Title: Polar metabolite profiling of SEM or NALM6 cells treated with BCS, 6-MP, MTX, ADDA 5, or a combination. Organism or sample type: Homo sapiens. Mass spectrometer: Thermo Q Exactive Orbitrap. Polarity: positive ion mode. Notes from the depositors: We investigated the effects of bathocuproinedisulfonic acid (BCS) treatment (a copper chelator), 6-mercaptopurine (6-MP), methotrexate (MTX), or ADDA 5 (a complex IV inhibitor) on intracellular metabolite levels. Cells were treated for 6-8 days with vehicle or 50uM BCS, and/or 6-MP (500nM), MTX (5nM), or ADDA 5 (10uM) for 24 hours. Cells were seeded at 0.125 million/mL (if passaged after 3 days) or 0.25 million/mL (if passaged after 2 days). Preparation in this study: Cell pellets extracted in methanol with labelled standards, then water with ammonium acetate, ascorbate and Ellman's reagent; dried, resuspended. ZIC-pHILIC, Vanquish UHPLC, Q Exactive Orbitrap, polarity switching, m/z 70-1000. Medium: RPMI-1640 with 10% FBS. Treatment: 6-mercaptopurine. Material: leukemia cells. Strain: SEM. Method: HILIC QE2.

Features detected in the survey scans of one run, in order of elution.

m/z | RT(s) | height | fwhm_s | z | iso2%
171.029 | 797 | 3.0e5 | 17 | - | -
153.018 | 797 | 2.1e5 | 15 | - | -
380.082 | 799 | 8.4e5 | 17 | 1 | -
482.114 | 799 | 4.0e5 | 17 | 1 | -
317.050 | 799 | 3.6e5 | 15 | 1 | -
386.071 | 799 | 2.9e5 | 17 | 1 | -
586.994 | 799 | 2.0e5 | 18 | 1 | 22
405.009 | 799 | 1.7e5 | 15 | - | -
407.020 | 799 | 1.6e5 | 17 | - | -
466.119 | 799 | 1.5e5 | 17 | - | -
401.011 | 800 | 5.5e5 | 17 | 1 | -
358.076 | 800 | 2.0e5 | 17 | - | -
341.048 | 800 | 1.6e5 | 15 | - | -
347.072 | 805 | 1.1e6 | 14 | 1 | 3
169.018 | 805 | 2.3e5 | 15 | - | -
286.055 | 805 | 1.6e5 | 17 | - | -
381.026 | 806 | 1.4e6 | 15 | 1 | 4
403.008 | 806 | 3.6e5 | 15 | 1 | -
369.054 | 806 | 3.1e5 | 14 | 1 | -
144.102 | 808 | 1.8e5 | 21 | - | -
520.105 | 809 | 3.3e5 | 18 | 1 | -
161.129 | 811 | 2.3e5 | 23 | - | -
331.029 | 812 | 2.5e5 | 18 | 1 | -
366.066 | 814 | 9.7e5 | 18 | 1 | -
371.022 | 815 | 6.2e5 | 18 | 1 | -
301.055 | 825 | 1.7e5 | 17 | - | -
474.085 | 837 | 2.3e5 | 54 | - | -
347.072 | 838 | 5.4e5 | 15 | 1 | -
188.176 | 838 | 5.1e5 | 124 | - | -
246.181 | 840 | 5.8e5 | 18 | 1 | -
203.103 | 840 | 3.2e5 | 49 | 1 | -
464.007 | 840 | 2.4e5 | 17 | - | -
240.050 | 840 | 2.0e5 | 14 | - | -
367.134 | 841 | 1.7e6 | 12 | 1 | 3
360.032 | 841 | 1.4e6 | 14 | 1 | 7
276.071 | 841 | 9.4e5 | 14 | 1 | -
194.045 | 841 | 8.8e5 | 14 | 1 | -
366.040 | 841 | 7.2e5 | 15 | 1 | -
286.055 | 841 | 7.1e5 | 14 | 1 | -
212.055 | 841 | 6.3e5 | 14 | 1 | -
101.071 | 841 | 4.8e5 | 130 | - | -
258.061 | 841 | 4.8e5 | 14 | 1 | -
441.135 | 841 | 3.7e5 | 14 | 1 | -
687.110 | 841 | 2.0e5 | 11 | 1 | -
388.022 | 846 | 1.8e5 | 18 | - | -
403.048 | 849 | 1.7e5 | 21 | - | -
130.086 | 852 | 1.1e6 | 21 | 1 | -
147.113 | 854 | 1.0e6 | 21 | 1 | -
154.124 | 854 | 1.6e5 | 20 | - | -
177.109 | 854 | 1.6e5 | 20 | - | -
507.055 | 861 | 1.7e5 | 20 | 1 | -
366.066 | 875 | 2.4e5 | 18 | 1 | -
70.065 | 875 | 1.6e5 | 8 | - | -
371.022 | 877 | 1.7e5 | 20 | - | -
175.112 | 881 | 3.6e5 | 29 | - | -
175.109 | 883 | 1.7e5 | 21 | - | -
149.023 | 884 | 1.3e6 | 43 | - | -
175.111 | 884 | 4.2e5 | 21 | - | -
175.125 | 884 | 4.1e5 | 8 | - | -
70.065 | 884 | 3.0e5 | 21 | - | -
116.071 | 884 | 2.7e5 | 29 | - | -
158.092 | 886 | 1.1e6 | 26 | 1 | -
130.098 | 886 | 8.2e5 | 24 | 1 | -
184.124 | 887 | 9.3e5 | 26 | - | -
197.101 | 887 | 8.9e5 | 23 | - | -
176.116 | 887 | 8.5e5 | 27 | - | -
219.083 | 887 | 4.4e5 | 21 | 1 | -
175.127 | 887 | 4.1e5 | 21 | - | -
138.105 | 887 | 2.6e5 | 26 | - | -
179.090 | 887 | 1.5e5 | 24 | - | -
207.109 | 889 | 3.4e5 | 23 | - | -
184.130 | 889 | 3.1e5 | 27 | - | -
167.104 | 890 | 3.2e5 | 24 | - | -
74.096 | 895 | 8.8e5 | 11 | - | -
175.128 | 896 | 3.1e5 | 23 | - | -
521.064 | 899 | 6.2e5 | 20 | 1 | 10
543.047 | 899 | 2.0e5 | 17 | 1 | -
159.077 | 906 | 1.5e5 | 40 | - | -
102.055 | 926 | 6.7e5 | 296 | - | -
149.023 | 950 | 1.2e6 | 45 | - | -
456.938 | 955 | 4.4e5 | 23 | 1 | 10
434.956 | 955 | 2.6e5 | 20 | 1 | 9
430.000 | 957 | 3.1e5 | 20 | 1 | 8
172.133 | 966 | 1.6e5 | 346 | - | -
276.195 | 971 | 1.2e6 | 525 | 1 | -
207.098 | 971 | 1.6e5 | 29 | - | -
161.096 | 971 | 1.6e5 | 486 | - | -
88.076 | 975 | 7.8e5 | 319 | - | -
236.124 | 983 | 2.6e5 | 33 | 1 | -
798.997 | 988 | 1.7e5 | 28 | 1 | 25
149.023 | 1000 | 1.2e6 | 19 | - | -
149.023 | 1012 | 1.2e6 | 11 | - | -
177.087 | 1025 | 2.0e5 | 37 | - | -
149.023 | 1026 | 1.3e6 | 42 | - | -
164.103 | 1042 | 2.0e5 | 82 | - | -
163.071 | 1050 | 1.7e6 | 34 | 1 | -
142.939 | 1059 | 1.9e5 | 208 | - | -
143.040 | 1067 | 1.8e5 | 215 | - | -
149.023 | 1071 | 1.2e6 | 43 | - | -
74.096 | 1073 | 9.7e5 | 300 | - | -
135.077 | 1073 | 2.1e5 | 31 | - | -
164.921 | 1096 | 6.5e5 | 134 | - | -
186.944 | 1096 | 3.6e5 | 43 | 1 | 14
144.928 | 1096 | 3.3e5 | 56 | - | -
164.930 | 1096 | 1.6e5 | 107 | - | -
204.913 | 1098 | 2.9e5 | 29 | - | -
292.908 | 1099 | 2.6e5 | 9 | 1 | 18
310.877 | 1099 | 2.5e5 | 9 | - | -
226.936 | 1099 | 2.4e5 | 17 | 1 | 13
270.884 | 1099 | 1.8e5 | 11 | - | -
376.848 | 1101 | 1.6e5 | 9 | - | -
358.880 | 1101 | 1.6e5 | 9 | - | -
163.112 | 1107 | 1.6e5 | 384 | - | -
149.023 | 1110 | 1.4e6 | 63 | - | -
180.964 | 1110 | 1.6e5 | 20 | - | -
84.963 | 1113 | 3.1e5 | 7 | - | -
128.943 | 1114 | 6.7e5 | 26 | - | -
139.123 | 1114 | 2.8e5 | 366 | - | -
140.971 | 1114 | 1.7e5 | 12 | - | -
128.939 | 1116 | 3.1e5 | 25 | - | -
226.905 | 1116 | 2.5e5 | 35 | - | -
146.165 | 1117 | 1.6e6 | 234 | - | -
398.840 | 1117 | 6.4e5 | 30 | - | -
294.873 | 1117 | 5.8e5 | 7 | - | -
462.877 | 1117 | 3.0e5 | 29 | - | -
128.941 | 1117 | 2.5e5 | 10 | - | -
467.343 | 1117 | 2.0e5 | 12 | - | -
163.133 | 1117 | 2.0e5 | 10 | - | -
610.768 | 1117 | 1.8e5 | 13 | - | -
70.753 | 1117 | 1.8e5 | 19 | - | -
128.969 | 1119 | 5.2e5 | 15 | - | -
128.936 | 1119 | 3.8e5 | 28 | - | -
334.865 | 1119 | 3.0e5 | 25 | - | -
593.331 | 1119 | 2.8e5 | 9 | - | -
907.277 | 1119 | 2.8e5 | 13 | - | -
686.328 | 1119 | 2.8e5 | 12 | - | -
75.200 | 1119 | 2.1e5 | 16 | - | -
792.294 | 1119 | 2.1e5 | 33 | - | -
72.757 | 1119 | 2.0e5 | 23 | - | -
208.944 | 1119 | 1.7e5 | 10 | - | -
212.936 | 1120 | 1.4e6 | 32 | - | -
435.855 | 1120 | 9.9e5 | 25 | - | -
129.139 | 1120 | 5.0e5 | 235 | - | -
438.833 | 1120 | 4.5e5 | 28 | - | -
991.761 | 1120 | 4.4e5 | 20 | - | -
128.915 | 1120 | 4.1e5 | 12 | - | -
169.980 | 1120 | 4.0e5 | 29 | - | -
128.971 | 1120 | 3.5e5 | 25 | - | -
104.008 | 1120 | 2.1e5 | 33 | - | -
73.195 | 1120 | 2.0e5 | 13 | - | -
128.947 | 1122 | 1.6e6 | 10 | - | -
425.867 | 1122 | 7.7e5 | 28 | - | -
655.832 | 1122 | 6.2e5 | 23 | 1 | -
274.935 | 1122 | 4.8e5 | 29 | - | -
939.748 | 1122 | 4.7e5 | 20 | - | -
356.913 | 1122 | 4.3e5 | 25 | - | -
311.219 | 1122 | 4.0e5 | 16 | - | -
783.776 | 1122 | 3.8e5 | 14 | 1 | -
170.950 | 1122 | 3.7e5 | 30 | - | -
801.812 | 1122 | 3.0e5 | 30 | - | -
519.822 | 1122 | 2.9e5 | 23 | - | -
615.310 | 1122 | 2.8e5 | 20 | - | -
315.906 | 1122 | 2.8e5 | 14 | - | -
465.886 | 1122 | 2.8e5 | 30 | - | -
562.330 | 1122 | 2.7e5 | 23 | - | -
425.287 | 1122 | 2.5e5 | 16 | - | -
657.302 | 1122 | 2.3e5 | 20 | - | -
89.107 | 1122 | 2.1e5 | 25 | - | -
414.269 | 1122 | 1.9e5 | 19 | - | -
357.908 | 1122 | 1.8e5 | 16 | - | -
448.850 | 1123 | 1.4e6 | 26 | - | -
665.820 | 1123 | 1.3e6 | 25 | 1 | -
488.841 | 1123 | 1.2e6 | 23 | - | -
643.837 | 1123 | 1.0e6 | 20 | - | -
583.810 | 1123 | 9.4e5 | 17 | - | -
128.945 | 1123 | 8.2e5 | 19 | - | -
128.914 | 1123 | 5.8e5 | 14 | - | -
740.783 | 1123 | 5.6e5 | 22 | - | -
731.752 | 1123 | 5.3e5 | 22 | - | -
908.746 | 1123 | 4.3e5 | 16 | - | -
447.347 | 1123 | 4.3e5 | 17 | - | -
888.738 | 1123 | 4.2e5 | 22 | 1 | -
784.736 | 1123 | 4.1e5 | 16 | - | -
876.276 | 1123 | 3.9e5 | 22 | - | -
677.311 | 1123 | 3.4e5 | 20 | - | -
758.819 | 1123 | 3.4e5 | 23 | - | -
697.320 | 1123 | 3.2e5 | 25 | - | -
553.313 | 1123 | 2.6e5 | 25 | - | -
302.905 | 1123 | 2.5e5 | 30 | - | -
544.798 | 1123 | 2.4e5 | 28 | - | -
77.643 | 1123 | 2.2e5 | 25 | - | -
634.847 | 1123 | 2.2e5 | 19 | - | -
72.081 | 1123 | 1.9e5 | 30 | - | -
158.154 | 1123 | 1.8e5 | 9 | - | -
718.801 | 1125 | 1.5e6 | 20 | - | -
780.801 | 1125 | 1.4e6 | 19 | - | -
603.819 | 1125 | 1.4e6 | 22 | - | -
550.838 | 1125 | 1.2e6 | 22 | - | -
292.876 | 1125 | 1.1e6 | 29 | - | -
791.792 | 1125 | 1.1e6 | 20 | - | -
158.165 | 1125 | 1.1e6 | 93 | - | -
612.837 | 1125 | 9.0e5 | 26 | - | -
711.754 | 1125 | 8.8e5 | 22 | - | -
778.828 | 1125 | 7.6e5 | 17 | - | -
601.847 | 1125 | 6.9e5 | 22 | - | -
948.765 | 1125 | 6.9e5 | 23 | - | -
157.083 | 1125 | 6.6e5 | 25 | - | -
466.856 | 1125 | 6.4e5 | 17 | - | -
793.764 | 1125 | 6.4e5 | 16 | - | -
593.831 | 1125 | 6.4e5 | 16 | 1 | -
625.802 | 1125 | 6.2e5 | 23 | - | -
970.746 | 1125 | 5.8e5 | 13 | - | -
976.666 | 1125 | 5.3e5 | 22 | - | -
817.719 | 1125 | 5.0e5 | 19 | - | -
842.801 | 1125 | 4.9e5 | 12 | - | -
426.868 | 1125 | 4.4e5 | 25 | - | -
877.746 | 1125 | 4.3e5 | 7 | - | -
719.303 | 1125 | 4.0e5 | 16 | - | -
890.700 | 1125 | 3.9e5 | 16 | - | -
73.196 | 1125 | 3.7e5 | 19 | - | -
773.755 | 1125 | 3.6e5 | 26 | - | -
795.737 | 1125 | 3.3e5 | 26 | - | -
559.855 | 1125 | 3.3e5 | 17 | - | -
213.146 | 1125 | 3.2e5 | 22 | - | -
666.321 | 1125 | 3.1e5 | 23 | 2 | -
781.302 | 1125 | 2.9e5 | 20 | - | -
960.257 | 1125 | 2.4e5 | 19 | - | -
72.758 | 1125 | 2.4e5 | 22 | - | -
400.837 | 1125 | 2.2e5 | 29 | - | -
80.085 | 1125 | 1.6e5 | 13 | - | -
696.819 | 1126 | 1.7e6 | 17 | - | -
605.791 | 1126 | 1.6e6 | 20 | - | -
382.878 | 1126 | 1.6e6 | 25 | - | -
749.800 | 1126 | 1.2e6 | 16 | - | -
634.819 | 1126 | 1.2e6 | 22 | - | -
864.784 | 1126 | 1.1e6 | 20 | - | -
959.756 | 1126 | 1.1e6 | 17 | - | -
539.847 | 1126 | 1.1e6 | 23 | - | -
811.802 | 1126 | 1.0e6 | 20 | - | -
954.684 | 1126 | 1.0e6 | 25 | - | -
897.757 | 1126 | 1.0e6 | 10 | - | -
678.769 | 1126 | 9.6e5 | 25 | - | -
727.819 | 1126 | 9.1e5 | 23 | - | -
771.783 | 1126 | 8.3e5 | 16 | - | -
709.782 | 1126 | 6.8e5 | 17 | - | -
910.722 | 1126 | 6.8e5 | 25 | - | -
84.964 | 1126 | 6.5e5 | 13 | - | -
751.772 | 1126 | 6.2e5 | 26 | - | -
946.792 | 1126 | 4.4e5 | 14 | - | -
750.301 | 1126 | 3.7e5 | 26 | - | -
358.918 | 1126 | 3.4e5 | 19 | - | -
845.776 | 1126 | 3.3e5 | 16 | - | -
862.810 | 1126 | 3.3e5 | 26 | - | -
753.744 | 1126 | 3.0e5 | 14 | - | -
923.684 | 1126 | 3.0e5 | 14 | - | -
930.726 | 1126 | 3.0e5 | 12 | - | -
635.321 | 1126 | 2.7e5 | 16 | - | -
582.339 | 1126 | 2.5e5 | 20 | - | -
193.131 | 1126 | 2.5e5 | 26 | - | -
315.936 | 1126 | 2.4e5 | 29 | - | -
464.856 | 1126 | 2.2e5 | 16 | - | -
466.886 | 1126 | 2.0e5 | 20 | - | -
941.719 | 1126 | 2.0e5 | 19 | - | -
77.640 | 1126 | 1.8e5 | 30 | - | -
100.752 | 1126 | 1.7e5 | 14 | - | -
82.089 | 1126 | 1.6e5 | 14 | - | -
499.828 | 1127 | 1.7e6 | 26 | - | -
826.738 | 1127 | 1.6e6 | 26 | 1 | -
466.841 | 1127 | 1.5e6 | 25 | - | -
561.828 | 1127 | 1.4e6 | 20 | - | -
656.801 | 1127 | 1.2e6 | 19 | - | -
866.759 | 1127 | 1.2e6 | 20 | - | -
833.784 | 1127 | 1.1e6 | 22 | - | -
769.810 | 1127 | 8.5e5 | 20 | - | -
848.719 | 1127 | 7.9e5 | 23 | - | -
917.766 | 1127 | 7.6e5 | 20 | - | -
855.764 | 1127 | 7.1e5 | 23 | - | -
316.920 | 1127 | 6.2e5 | 30 | - | -
497.855 | 1127 | 5.6e5 | 19 | - | -
824.764 | 1127 | 5.4e5 | 17 | - | -
413.266 | 1127 | 5.4e5 | 32 | - | -
937.776 | 1127 | 5.0e5 | 16 | 2 | -
979.766 | 1127 | 4.8e5 | 17 | - | -
638.796 | 1127 | 3.1e5 | 25 | - | -
520.340 | 1127 | 3.0e5 | 16 | - | -
846.744 | 1127 | 2.9e5 | 26 | - | -
70.754 | 1127 | 2.9e5 | 17 | - | -
943.683 | 1127 | 2.7e5 | 17 | - | -
250.949 | 1127 | 2.5e5 | 32 | - | -
75.200 | 1127 | 2.4e5 | 16 | - | -
659.275 | 1127 | 2.3e5 | 14 | - | -
822.742 | 1127 | 1.9e5 | 16 | - | -
929.259 | 1127 | 1.9e5 | 20 | - | -
111.055 | 1127 | 1.8e5 | 22 | - | -
79.647 | 1127 | 1.6e5 | 14 | - | -
519.839 | 1129 | 1.5e6 | 19 | - | -
707.810 | 1129 | 1.2e6 | 23 | 1 | -
950.738 | 1129 | 1.2e6 | 22 | - | -
645.810 | 1129 | 1.1e6 | 20 | - | -
667.792 | 1129 | 1.1e6 | 19 | - | -
687.801 | 1129 | 9.4e5 | 23 | - | -
875.774 | 1129 | 8.7e5 | 22 | - | -
932.702 | 1129 | 8.2e5 | 22 | - | -
802.782 | 1129 | 7.9e5 | 22 | - | -
886.764 | 1129 | 7.7e5 | 19 | - | -
128.963 | 1129 | 7.3e5 | 32 | - | -
332.868 | 1129 | 7.1e5 | 32 | - | -
340.860 | 1129 | 6.9e5 | 29 | - | -
413.860 | 1129 | 6.7e5 | 26 | - | -
895.784 | 1129 | 6.7e5 | 19 | - | -
477.846 | 1129 | 6.4e5 | 17 | - | -
610.864 | 1129 | 6.3e5 | 26 | - | -
572.805 | 1129 | 6.2e5 | 22 | - | -
762.764 | 1129 | 5.3e5 | 17 | - | -
674.836 | 1129 | 4.9e5 | 25 | - | -
528.854 | 1129 | 4.8e5 | 16 | - | -
919.738 | 1129 | 4.0e5 | 16 | - | -
835.755 | 1129 | 3.6e5 | 30 | - | -
708.312 | 1129 | 3.3e5 | 23 | 2 | -
500.329 | 1129 | 3.0e5 | 22 | - | -
606.294 | 1129 | 3.0e5 | 17 | - | -
815.747 | 1129 | 2.9e5 | 17 | - | -
961.726 | 1129 | 2.7e5 | 6 | - | -
865.284 | 1129 | 2.2e5 | 20 | - | -
136.062 | 1129 | 2.2e5 | 16 | - | -
593.331 | 1129 | 2.2e5 | 13 | - | -
203.223 | 1129 | 2.0e5 | 117 | - | -
844.773 | 1130 | 1.7e6 | 22 | - | -
623.828 | 1130 | 1.6e6 | 22 | - | -
594.803 | 1130 | 1.2e6 | 23 | - | -
870.702 | 1130 | 1.2e6 | 20 | - | -
274.894 | 1130 | 1.1e6 | 29 | - | -
625.787 | 1130 | 1.1e6 | 20 | - | -
694.846 | 1130 | 9.9e5 | 25 | - | -
234.905 | 1130 | 9.5e5 | 30 | - | -
729.792 | 1130 | 8.1e5 | 20 | - | -
234.927 | 1130 | 7.2e5 | 28 | - | -
340.899 | 1130 | 5.5e5 | 25 | - | -
615.813 | 1130 | 5.4e5 | 22 | 1 | -
526.832 | 1130 | 4.6e5 | 28 | - | -
487.868 | 1130 | 4.2e5 | 23 | - | -
972.720 | 1130 | 4.1e5 | 17 | - | -
393.864 | 1130 | 3.9e5 | 22 | - | -
837.720 | 1130 | 3.6e5 | 17 | - | -
504.805 | 1130 | 3.5e5 | 30 | - | -
918.267 | 1130 | 2.7e5 | 25 | - | -
834.285 | 1130 | 2.7e5 | 12 | - | -
488.869 | 1130 | 2.6e5 | 26 | - | -
168.938 | 1130 | 2.6e5 | 15 | - | -
274.885 | 1130 | 2.3e5 | 9 | - | -
624.329 | 1130 | 2.3e5 | 17 | - | -
180.964 | 1130 | 2.2e5 | 38 | - | -
125.071 | 1130 | 1.6e5 | 10 | - | -
685.828 | 1132 | 1.0e6 | 25 | - | -
274.922 | 1132 | 7.6e5 | 29 | - | -
853.792 | 1132 | 7.2e5 | 20 | - | -
813.774 | 1132 | 6.3e5 | 23 | - | -
637.795 | 1132 | 5.9e5 | 22 | - | -
398.884 | 1132 | 5.7e5 | 29 | - | -
128.992 | 1132 | 5.5e5 | 14 | - | -
689.772 | 1132 | 4.4e5 | 19 | - | -
739.813 | 1132 | 4.1e5 | 28 | - | -
721.777 | 1132 | 3.8e5 | 22 | 1 | -
885.796 | 1132 | 3.3e5 | 29 | - | -
248.931 | 1132 | 2.8e5 | 32 | - | -
582.839 | 1132 | 2.7e5 | 9 | - | -
317.916 | 1132 | 2.6e5 | 28 | - | -
306.263 | 1132 | 2.4e5 | 22 | - | -
70.315 | 1132 | 1.7e5 | 12 | - | -
604.822 | 1132 | 1.6e5 | 17 | - | -
274.925 | 1133 | 1.0e6 | 33 | - | -
593.806 | 1133 | 6.8e5 | 26 | - | -
119.086 | 1133 | 5.0e5 | 186 | - | -
633.850 | 1133 | 3.3e5 | 22 | - | -
234.077 | 1133 | 2.4e5 | 39 | - | -
85.219 | 1133 | 2.4e5 | 28 | - | -
358.880 | 1133 | 1.9e5 | 13 | - | -
208.944 | 1133 | 1.8e5 | 15 | - | -
422.884 | 1135 | 5.9e5 | 23 | - | -
907.777 | 1135 | 3.9e5 | 23 | - | -
316.188 | 1135 | 2.9e5 | 41 | - | -
297.921 | 1135 | 2.4e5 | 30 | - | -
88.022 | 1135 | 2.1e5 | 68 | - | -
163.112 | 1135 | 1.5e5 | 69 | - | -
234.908 | 1138 | 8.2e5 | 16 | - | -
84.964 | 1138 | 5.5e5 | 16 | - | -
128.915 | 1138 | 3.0e5 | 20 | - | -
425.287 | 1138 | 1.7e5 | 19 | - | -
112.112 | 1139 | 2.7e5 | 31 | - | -
946.791 | 1139 | 2.0e5 | 12 | - | -
647.783 | 1139 | 1.8e5 | 10 | - | -
420.318 | 1141 | 1.6e5 | 42 | - | -
128.971 | 1142 | 3.0e5 | 12 | - | -
170.096 | 1142 | 2.1e5 | 71 | - | -
204.913 | 1142 | 1.7e5 | 7 | - | -
118.086 | 1143 | 1.6e6 | 10 | - | -
144.982 | 1143 | 1.8e5 | 62 | - | -
164.921 | 1143 | 1.6e5 | 25 | - | -
125.071 | 1145 | 1.6e5 | 58 | - | -
131.086 | 1146 | 6.0e5 | 577 | - | -
